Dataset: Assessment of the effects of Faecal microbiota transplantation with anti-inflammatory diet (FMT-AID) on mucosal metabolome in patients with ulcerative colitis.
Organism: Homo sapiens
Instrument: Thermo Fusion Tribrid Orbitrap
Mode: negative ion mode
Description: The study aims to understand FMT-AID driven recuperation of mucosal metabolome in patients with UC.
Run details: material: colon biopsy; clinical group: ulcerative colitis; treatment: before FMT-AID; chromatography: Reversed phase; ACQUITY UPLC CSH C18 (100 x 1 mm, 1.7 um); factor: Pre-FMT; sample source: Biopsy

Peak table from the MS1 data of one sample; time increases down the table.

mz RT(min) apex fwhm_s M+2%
289.1295 8.48 1.4e4 11 -
318.1542 8.48 1.2e4 11 -
255.0875 8.48 8.9e3 12 -
205.0870 8.48 8.3e3 60 -
200.1292 8.51 6.3e4 9 -
91.0129 8.51 4.2e4 11 -
232.5611 8.51 4.0e4 103 -
154.9740 8.51 3.3e4 130 -
375.1663 8.51 1.7e4 11 -
794.3196 8.51 1.6e4 12 -
255.1240 8.51 1.4e4 44 -
267.0811 8.51 1.4e4 23 -
469.2093 8.51 1.2e4 7 -
89.0258 8.51 7.6e3 12 -
115.9228 8.51 7.3e3 14 -
177.0557 8.54 4.4e4 9 -
289.1659 8.54 3.2e4 7 -
267.1240 8.54 2.8e4 9 -
294.9539 8.54 1.9e4 119 -
165.9790 8.54 1.6e4 9 -
385.6651 8.54 1.5e4 16 -
173.9947 8.54 1.4e4 75 -
254.9391 8.54 1.4e4 108 -
112.9876 8.54 1.1e4 55 -
273.1710 8.54 9.4e3 12 -
317.0781 8.54 8.9e3 23 -
180.0158 8.54 7.2e3 25 -
317.1508 8.57 6.5e4 14 -
185.0819 8.57 3.7e4 50 -
286.0948 8.57 1.7e4 9 -
112.9988 8.57 1.5e4 21 -
267.5458 8.57 1.5e4 114 -
275.1502 8.57 1.4e4 7 -
260.9023 8.57 1.2e4 107 -
236.0255 8.57 9.3e3 71 -
179.0713 8.57 9.0e3 46 -
112.9725 8.57 8.4e3 16 -
167.0713 8.57 7.8e3 23 -
166.9941 8.57 5.6e3 12 -
360.2393 8.60 1.0e5 11 -
199.0976 8.60 8.1e4 11 -
233.0573 8.60 1.8e4 112 -
716.3629 8.60 1.7e4 7 -
155.0713 8.60 1.7e4 28 -
349.9068 8.60 1.3e4 144 -
253.9188 8.60 1.3e4 158 -
102.9377 8.60 7.7e3 20 -
208.0545 8.60 5.8e3 23 -
153.0556 8.60 5.7e3 11 -
173.1183 8.63 5.6e4 9 -
266.0362 8.63 4.0e4 109 -
246.0750 8.63 3.2e4 94 -
258.9160 8.63 3.0e4 86 -
234.1137 8.63 2.8e4 7 -
209.0949 8.63 1.4e4 52 -
235.0249 8.63 1.0e4 53 -
246.0625 8.63 8.2e3 28 -
315.0626 8.63 7.9e3 20 -
183.0662 8.63 7.9e3 23 -
231.5533 8.63 7.4e3 18 -
237.0617 8.63 7.3e3 11 -
174.9605 8.63 7.1e3 52 -
300.0992 8.63 6.1e3 16 -
202.9971 8.66 5.7e4 114 -
277.1083 8.66 4.1e4 9 -
285.0519 8.66 2.5e4 21 -
316.2131 8.66 1.5e4 9 -
224.0619 8.66 1.2e4 34 -
319.1664 8.66 1.1e4 9 -
125.0355 8.66 1.0e4 238 -
273.1346 8.66 1.0e4 23 -
275.8800 8.66 7.9e3 23 -
254.0725 8.66 7.6e3 18 -
152.0352 8.69 5.8e4 27 -
267.0440 8.69 5.1e4 119 -
146.9385 8.69 4.1e4 101 -
171.0121 8.69 3.3e4 89 -
313.1447 8.69 2.7e4 9 -
129.9362 8.69 2.2e4 75 -
148.9389 8.69 1.3e4 105 -
258.0205 8.69 1.3e4 135 -
576.8641 8.69 1.1e4 48 -
259.9339 8.69 1.1e4 265 -
223.0284 8.69 8.3e3 12 -
262.0700 8.69 7.7e3 34 -
362.8753 8.69 7.6e3 32 -
373.1771 8.72 3.4e4 9 -
362.2187 8.72 2.5e4 7 -
227.0902 8.72 2.2e4 9 -
244.9717 8.72 2.0e4 110 -
178.0509 8.72 2.0e4 14 -
343.2128 8.72 1.7e4 25 -
229.1446 8.72 1.3e4 32 -
283.1188 8.72 1.3e4 9 -
320.8865 8.72 1.3e4 68 -
102.9486 8.72 1.1e4 87 -
174.9871 8.72 9.5e3 78 -
239.0928 8.72 9.1e3 36 -
334.9067 8.72 7.9e3 18 -
225.0171 8.72 6.6e3 14 -
